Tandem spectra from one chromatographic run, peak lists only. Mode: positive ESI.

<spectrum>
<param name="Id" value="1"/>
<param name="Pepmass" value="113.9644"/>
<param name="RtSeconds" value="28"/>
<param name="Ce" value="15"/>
<MZ>81.878 63.913 69.090 72.052 92.990 67.082 70.879 97.968 68.929 72.937 57.901</MZ>
<i>999 773 725 660 576 532 451 403 382 274 226</i>
</spectrum>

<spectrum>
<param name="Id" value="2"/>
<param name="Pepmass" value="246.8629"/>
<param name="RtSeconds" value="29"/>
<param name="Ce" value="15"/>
<MZ>144.918 188.907 188.901 160.912 147.904 206.916 198.931 156.891 116.922 187.911 180.921 162.910 100.926 137.965 182.937 164.926 118.921 92.967 84.960 107.990 178.914 171.865 234.104 236.833 74.955 165.913 133.914 169.898 120.971 190.978 208.919 139.861 60.989 114.958 93.974 145.912</MZ>
<i>999 548 535 400 361 343 340 295 255 252 241 227 218 210 202 191 180 172 172 170 162 154 149 149 146 146 143 133 130 130 125 119 117 114 111 109</i>
</spectrum>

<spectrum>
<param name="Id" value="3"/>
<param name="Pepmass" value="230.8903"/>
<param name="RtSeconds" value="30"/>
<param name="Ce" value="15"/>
<MZ>134.894 152.902 193.932 132.903 175.922 170.914 150.913 151.907 191.937 152.908 72.937 169.930 171.938 118.922 148.912 175.913 130.900 142.874 134.030 112.903 132.960 168.875 150.928 133.897 190.897 128.947 202.835 153.003 217.052 168.918 81.044 133.907 174.930 128.875 112.969 144.868</MZ>
<i>999 553 449 367 286 261 197 183 135 135 103 94 86 81 81 80 73 67 63 55 54 53 50 49 48 47 43 42 42 42 40 39 39 38 37 36</i>
</spectrum>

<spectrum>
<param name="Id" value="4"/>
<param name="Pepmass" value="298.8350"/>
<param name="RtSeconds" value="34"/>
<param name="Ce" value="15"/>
<MZ>172.862 190.851 194.873 178.879 128.874 208.863 196.887 218.867 293.801 238.892 171.863 240.878 240.887 214.883 172.868 220.876 180.870 182.869 72.938 275.823 134.896 212.880 245.927 285.295 236.860 238.935 260.895 211.886 220.011 213.027 256.903 241.805 200.929 236.880 214.825 162.935</MZ>
<i>999 838 811 657 622 614 567 502 499 491 450 438 407 382 341 340 315 293 290 286 262 258 258 255 251 248 239 237 230 219 209 202 191 187 184 180</i>
</spectrum>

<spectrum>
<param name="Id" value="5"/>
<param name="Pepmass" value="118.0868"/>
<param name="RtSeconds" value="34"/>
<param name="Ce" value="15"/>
<MZ>118.089 99.970 107.073 106.067 77.040</MZ>
<i>999 144 109 68 61</i>
</spectrum>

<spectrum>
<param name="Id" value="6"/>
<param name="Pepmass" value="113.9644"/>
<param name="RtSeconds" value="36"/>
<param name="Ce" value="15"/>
<MZ>72.938 83.021 72.969 80.943 65.884 51.031 113.965 56.067</MZ>
<i>999 644 434 394 342 336 237 197</i>
</spectrum>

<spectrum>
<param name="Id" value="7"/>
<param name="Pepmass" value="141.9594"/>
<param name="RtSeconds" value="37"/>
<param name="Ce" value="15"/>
<MZ>103.957 97.970 98.961 100.959 84.960 128.069 120.931 102.012 108.960 131.883</MZ>
<i>999 596 596 459 362 354 298 234 169 161</i>
</spectrum>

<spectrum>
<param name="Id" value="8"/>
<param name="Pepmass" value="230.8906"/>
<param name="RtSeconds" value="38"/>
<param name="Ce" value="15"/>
<MZ>152.904 175.920 134.893 193.932 150.913 133.896 151.908 132.896 132.904 168.925 134.900 84.961 173.925 192.930 161.961 140.919 188.881 189.073 99.068 206.826 156.892 167.021 148.910 114.960 173.944 160.968 135.006 144.872 82.977 174.129 150.923 194.974 191.939 157.063 207.091 162.948</MZ>
<i>999 594 581 307 290 194 183 137 133 101 97 92 88 78 72 69 68 65 64 58 55 55 54 50 50 45 43 43 41 41 40 40 38 37 37 37</i>
</spectrum>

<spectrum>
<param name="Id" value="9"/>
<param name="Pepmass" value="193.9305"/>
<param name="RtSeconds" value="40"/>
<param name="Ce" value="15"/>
<MZ>134.894 152.904 118.921 136.932 138.966 170.915 193.930 135.047 120.955 115.917 72.938 156.976 137.061 136.928 154.943 174.858 153.907 116.996 131.843 120.970 106.955 122.940 171.129 133.903 102.926 124.837 90.092 135.057 105.056 175.920 178.069 152.061 142.150 136.999 104.958 132.899</MZ>
<i>999 539 401 231 162 124 95 90 84 68 67 67 65 52 49 46 45 43 43 43 41 41 41 40 38 38 34 33 33 33 30 30 28 27 26 26</i>
</spectrum>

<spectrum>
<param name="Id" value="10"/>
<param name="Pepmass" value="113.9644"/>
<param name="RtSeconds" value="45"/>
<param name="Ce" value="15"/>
<MZ>51.963 106.140 100.072 111.001 72.937 106.101 82.092 82.929 58.043 82.109 56.961</MZ>
<i>999 916 496 448 420 406 375 283 270 225 210</i>
</spectrum>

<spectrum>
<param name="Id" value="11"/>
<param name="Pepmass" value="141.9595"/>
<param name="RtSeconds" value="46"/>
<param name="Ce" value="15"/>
<MZ>100.958 115.052 103.008 120.966 84.960 104.009 97.076 126.122 98.094 98.962</MZ>
<i>999 651 575 575 515 439 424 363 348 227</i>
</spectrum>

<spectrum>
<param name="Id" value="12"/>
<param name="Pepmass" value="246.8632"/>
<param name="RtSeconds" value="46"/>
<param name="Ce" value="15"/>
<MZ>188.908 144.919 182.935 206.919 98.911 172.865 160.914 170.870 208.912 156.885 143.919 144.923 170.062 189.123 125.907 190.911 101.009 113.869 132.917 186.968 160.935 216.941 101.929 163.074 180.922 137.945 197.916 198.926 158.912 128.942 72.936 190.088 202.938 113.936 134.976 176.830</MZ>
<i>999 648 405 392 357 351 335 328 299 284 235 231 196 183 180 180 174 170 167 154 151 145 132 129 125 116 116 114 106 100 100 97 97 96 96 93</i>
</spectrum>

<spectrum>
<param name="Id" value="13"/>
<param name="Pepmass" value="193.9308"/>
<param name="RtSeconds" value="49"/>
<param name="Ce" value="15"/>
<MZ>134.893 152.906 135.045 118.922 107.050 108.052 122.094 136.928 108.090 164.905 138.962 188.037 170.914 134.960 70.067 109.116 120.955 193.928 135.049 136.889 136.935 82.979 152.087 156.975 191.215 136.049 119.972 177.074 183.889 70.956 111.933 136.955 177.023</MZ>
<i>999 589 440 434 423 245 235 175 172 172 161 155 138 138 131 131 131 124 118 104 101 94 91 87 81 77 77 74 71 53 47 47 47</i>
</spectrum>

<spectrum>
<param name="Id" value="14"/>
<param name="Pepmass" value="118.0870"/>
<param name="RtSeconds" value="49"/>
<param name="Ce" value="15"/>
<MZ>106.067 118.086 107.073 79.055 75.024 115.052</MZ>
<i>999 972 741 463 263 136</i>
</spectrum>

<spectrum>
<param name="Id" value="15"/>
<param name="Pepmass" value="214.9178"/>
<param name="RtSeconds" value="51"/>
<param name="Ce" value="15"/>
<MZ>136.932 118.921 203.124 188.109 156.059 140.922 149.041 143.073 135.004 156.903 156.081 196.109 201.059 183.082 197.078 172.075 139.007 160.117 179.072 200.121 121.077 147.928 188.118 184.129 187.127 148.936 188.049 93.059 96.928 197.102 84.960 113.046 138.131 128.061 147.107 178.123</MZ>
<i>999 815 460 352 317 306 302 275 271 263 248 224 224 213 209 205 182 178 174 174 166 166 164 158 155 151 151 147 147 147 143 143 143 139 131 131</i>
</spectrum>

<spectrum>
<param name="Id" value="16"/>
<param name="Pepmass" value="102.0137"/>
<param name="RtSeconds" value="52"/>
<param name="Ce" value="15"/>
<MZ>71.453</MZ>
<i>999</i>
</spectrum>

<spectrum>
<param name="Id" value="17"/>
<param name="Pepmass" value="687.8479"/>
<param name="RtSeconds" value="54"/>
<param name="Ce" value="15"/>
<MZ>687.848 623.327 679.831 661.229 527.768 580.907 614.815 624.329 495.253 678.827 553.242 587.297 306.143 615.314 349.188 457.687 644.340 612.389 589.071 623.825 461.231 405.248 518.204 209.107 627.845 516.725 680.355 657.792 674.411 390.068 583.494 373.022 381.096 596.728 332.136 571.212</MZ>
<i>999 89 32 32 30 29 26 25 24 24 23 23 23 23 22 22 22 22 22 21 21 21 20 20 19 18 18 17 17 17 17 16 16 16 16 16</i>
</spectrum>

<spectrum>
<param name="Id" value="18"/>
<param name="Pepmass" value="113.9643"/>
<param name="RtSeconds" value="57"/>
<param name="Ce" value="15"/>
<MZ>88.024 69.088 70.001 98.043 95.050 57.950 85.026 101.050 68.005 100.025 60.897 107.940 71.948 50.986 80.904 81.002 105.145 66.941 67.986</MZ>
<i>999 941 757 490 418 413 413 413 394 375 317 250 230 225 220 200 192 135 135</i>
</spectrum>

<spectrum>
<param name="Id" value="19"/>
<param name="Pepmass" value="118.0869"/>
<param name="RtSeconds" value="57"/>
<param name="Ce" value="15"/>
<MZ>118.088 107.071 79.055 76.932 71.026</MZ>
<i>999 259 134 67 59</i>
</spectrum>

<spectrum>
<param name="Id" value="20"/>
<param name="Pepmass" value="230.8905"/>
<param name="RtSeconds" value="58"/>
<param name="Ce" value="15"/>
<MZ>172.935 152.904 134.893 140.917 175.918 128.945 193.931 132.905 135.018 112.923 100.950 96.927 132.899 174.876 150.917 174.132 140.913 105.998 150.910 104.911 186.091 133.902 144.870 118.940 185.094 112.898 130.933 156.891 148.910 174.854 188.115 116.946 135.977 176.078 214.868 220.984</MZ>
<i>999 746 723 629 492 392 369 367 291 283 264 252 241 240 229 221 200 159 140 136 136 132 128 124 124 120 116 116 112 110 109 104 93 93 89 89</i>
</spectrum>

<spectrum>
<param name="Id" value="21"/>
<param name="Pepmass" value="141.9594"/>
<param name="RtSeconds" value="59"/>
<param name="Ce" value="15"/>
<MZ>102.012 84.959 119.084 62.983 96.043 63.065</MZ>
<i>999 551 551 474 307 250</i>
</spectrum>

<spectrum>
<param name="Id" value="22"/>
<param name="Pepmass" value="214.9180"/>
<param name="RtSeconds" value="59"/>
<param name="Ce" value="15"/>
<MZ>118.922 136.932 121.027 119.139 106.956 77.039 146.924 91.056 159.010 96.929 132.959 152.954 203.090 179.049 113.964 153.026 125.967 158.922 114.966 96.965 176.966 148.969 200.937 142.062 158.930 212.140 84.961 134.894 134.943 192.979 101.028 123.080 142.978</MZ>
<i>999 645 404 285 276 202 202 192 172 162 157 153 153 147 147 143 138 137 128 123 123 113 113 103 102 98 93 92 89 84 74 74 74</i>
</spectrum>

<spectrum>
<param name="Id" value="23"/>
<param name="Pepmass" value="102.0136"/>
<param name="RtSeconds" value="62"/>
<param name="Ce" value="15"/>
<MZ>61.991 85.879 62.959 66.074 75.015 73.888 73.891 99.067 54.950</MZ>
<i>999 970 877 852 851 799 742 441 411</i>
</spectrum>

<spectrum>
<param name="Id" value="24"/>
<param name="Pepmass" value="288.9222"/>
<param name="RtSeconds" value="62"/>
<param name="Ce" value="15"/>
<MZ>156.889 214.921 186.903 163.035 245.947 174.895 245.965 252.939 174.906 283.891 112.901 100.934 166.926 212.191 203.810 230.878 128.894 200.875 150.126 232.869 269.857 190.850 191.893 205.946 209.877 156.895 180.922 243.060 230.885 214.832 198.938 84.959 151.126 158.904 213.869 186.927</MZ>
<i>999 425 374 363 290 268 268 268 260 242 226 225 221 221 216 215 212 208 203 201 186 182 182 182 177 164 160 160 160 156 151 147 147 134 134 133</i>
</spectrum>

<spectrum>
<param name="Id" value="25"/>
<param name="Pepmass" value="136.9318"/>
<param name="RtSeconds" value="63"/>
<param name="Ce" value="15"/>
<MZ>108.082 98.961 94.021</MZ>
<i>999 436 172</i>
</spectrum>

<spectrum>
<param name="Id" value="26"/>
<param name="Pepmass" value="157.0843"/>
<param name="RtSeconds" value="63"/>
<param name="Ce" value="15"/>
<MZ>115.054 143.061 129.074 98.976 60.987 113.963 146.086 106.994 132.942 96.927 100.938</MZ>
<i>999 903 863 634 596 557 500 461 461 365 365</i>
</spectrum>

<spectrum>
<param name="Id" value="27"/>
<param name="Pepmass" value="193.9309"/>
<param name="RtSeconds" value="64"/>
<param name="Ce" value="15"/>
<MZ>136.931 152.903 120.956 135.045 118.920 107.049 167.081 134.894 110.966 134.965 83.944 136.048 88.973 155.974 72.941 96.926 179.083 138.063 138.966 165.074 166.063 162.038 162.907 115.911 116.968 165.084 113.966 118.013 179.123</MZ>
<i>999 568 524 491 437 377 355 349 333 333 328 322 311 235 229 158 158 147 126 126 109 104 98 93 93 93 87 87 76</i>
</spectrum>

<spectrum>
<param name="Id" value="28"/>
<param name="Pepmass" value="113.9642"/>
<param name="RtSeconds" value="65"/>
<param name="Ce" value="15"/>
<MZ>109.030 111.982 98.961 100.934 87.978 95.976 70.085 105.146 67.975 68.025 85.000 108.091 99.962</MZ>
<i>999 874 860 666 361 361 347 347 319 305 305 250 194</i>
</spectrum>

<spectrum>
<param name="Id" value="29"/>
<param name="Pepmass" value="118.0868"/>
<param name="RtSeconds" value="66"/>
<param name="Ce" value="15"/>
<MZ>118.088 118.083 106.047</MZ>
<i>999 431 233</i>
</spectrum>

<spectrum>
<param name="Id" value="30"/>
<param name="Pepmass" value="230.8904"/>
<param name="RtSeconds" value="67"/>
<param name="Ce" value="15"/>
<MZ>128.945 190.944 172.934 134.893 149.029 151.908 140.919 170.926 175.925 170.912 134.955 166.948 162.070 119.046 165.067 112.923 173.931 197.059 174.877 148.907 158.929 151.023 132.077 164.932 197.888 229.140 148.913 104.951 116.918 144.918 116.943 173.152 118.941 150.913 150.920 100.995</MZ>
<i>999 820 689 512 479 463 398 292 223 203 195 187 183 166 166 162 162 158 150 146 134 130 126 122 122 122 118 114 114 113 106 106 102 97 97 93</i>
</spectrum>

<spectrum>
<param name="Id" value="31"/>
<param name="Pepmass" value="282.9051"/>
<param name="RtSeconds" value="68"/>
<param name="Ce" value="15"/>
<MZ>204.902 178.900 160.920 222.916 163.952 194.920 224.914 178.908 226.992 174.883 180.917 183.911 222.909 242.917 174.905 248.936 118.919 157.891 224.121 215.082 182.929 157.177 182.917 128.896 245.921 220.868 154.944 165.055 202.894 158.870 172.857 179.016 206.924 99.936 162.912 183.894</MZ>
<i>999 850 610 597 515 494 494 468 452 442 442 431 412 400 389 389 368 368 368 358 347 337 337 293 273 263 252 252 242 242 231 221 221 210 210 210</i>
</spectrum>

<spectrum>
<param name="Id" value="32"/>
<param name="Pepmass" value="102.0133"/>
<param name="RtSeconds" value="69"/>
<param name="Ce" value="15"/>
<MZ>55.012 77.017 59.997 84.939 89.109 79.006 61.979</MZ>
<i>999 575 545 500 454 318 266</i>
</spectrum>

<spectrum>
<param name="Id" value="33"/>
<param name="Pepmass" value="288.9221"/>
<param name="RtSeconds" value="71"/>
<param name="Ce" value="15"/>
<MZ>156.889 210.077 247.888 163.032 232.869 158.931 158.922 123.082 146.938 202.979 164.949 230.890 109.983 206.898 128.893 264.234 202.922 209.932 259.026 128.945 132.985 247.039 246.924 152.968 167.915 98.989 186.927 211.860 140.910 112.904 128.916 188.910 242.949 84.961 247.027 251.973</MZ>
<i>999 968 683 601 581 520 510 500 489 489 459 459 398 397 397 387 377 377 377 357 347 347 326 306 306 285 285 285 275 263 255 255 255 245 245 245</i>
</spectrum>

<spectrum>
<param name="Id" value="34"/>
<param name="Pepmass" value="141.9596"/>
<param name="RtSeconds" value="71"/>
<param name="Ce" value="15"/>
<MZ>102.012 103.801 90.748 66.925</MZ>
<i>999 307 290 246</i>
</spectrum>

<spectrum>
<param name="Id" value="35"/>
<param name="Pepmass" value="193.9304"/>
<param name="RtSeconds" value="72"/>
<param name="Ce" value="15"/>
<MZ>118.920 120.955 154.941 116.943 134.892 138.965 138.961 135.047 69.033 136.935 107.053 165.070 92.932 152.903 170.080 155.988 138.068 151.053 136.930 88.963 157.022 154.073 118.975 152.959 116.971 140.962 113.963</MZ>
<i>999 484 418 328 290 265 221 213 183 175 175 175 163 162 158 149 145 145 114 98 89 72 71 68 64 64 60</i>
</spectrum>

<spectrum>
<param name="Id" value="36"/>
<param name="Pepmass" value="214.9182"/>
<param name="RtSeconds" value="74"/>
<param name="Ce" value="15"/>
<MZ>136.934 180.987 141.023 161.121 107.955 139.033 118.920 131.913 124.965 181.967 98.974 118.860 163.864 140.960 83.118 135.025 177.068 90.869 156.956 207.238 96.006 56.012 174.971 195.105 207.030 180.979 127.078 165.910 113.963 187.075 54.947 135.151 133.069 158.916 163.970 84.972</MZ>
<i>999 850 824 646 628 609 599 589 581 580 571 543 515 506 487 487 478 468 468 440 431 421 403 393 384 376 375 375 365 365 356 347 337 337 337 336</i>
</spectrum>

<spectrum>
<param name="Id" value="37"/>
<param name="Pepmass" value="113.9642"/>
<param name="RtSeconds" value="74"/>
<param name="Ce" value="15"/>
<MZ>63.014 101.222</MZ>
<i>999 960</i>
</spectrum>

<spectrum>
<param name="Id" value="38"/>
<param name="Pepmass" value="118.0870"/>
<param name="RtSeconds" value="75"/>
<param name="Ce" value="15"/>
<MZ>118.087 118.071</MZ>
<i>999 300</i>
</spectrum>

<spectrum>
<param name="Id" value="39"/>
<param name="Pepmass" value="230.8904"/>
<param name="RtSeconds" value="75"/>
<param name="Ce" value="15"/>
<MZ>172.934 158.930 100.947 192.866 140.918 177.093 128.946 132.905 173.940 84.952 188.042 112.923 175.085 133.893 152.905 148.913 183.003 82.940 109.034 141.070 151.909 116.943 134.894 190.946 98.937 147.099 120.950 156.083 225.110 128.940 130.948 104.961 188.919 150.912 150.930 153.148</MZ>
<i>999 685 660 637 604 604 597 585 572 548 548 524 524 459 387 379 379 322 314 314 298 282 282 282 258 258 257 242 234 227 224 218 210 201 177 177</i>
</spectrum>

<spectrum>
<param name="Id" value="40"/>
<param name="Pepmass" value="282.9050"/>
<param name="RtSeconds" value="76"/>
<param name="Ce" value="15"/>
<MZ>222.913 250.909 180.919 198.929 160.914 237.118 128.871 159.079 234.953 135.014 172.938 222.906 183.096 140.923 158.924 140.918 174.881 212.077 222.922 206.905 98.059 145.049 178.903 185.888 176.889 225.943 120.952 100.950 147.004 166.085 106.992 206.895 186.858 188.884 225.006 242.925</MZ>
<i>999 721 611 533 400 400 376 353 353 345 337 317 313 285 274 272 266 251 251 248 243 235 227 227 219 219 212 204 204 204 196 190 188 172 172 172</i>
</spectrum>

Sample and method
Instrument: Waters SYNAPT G2-S
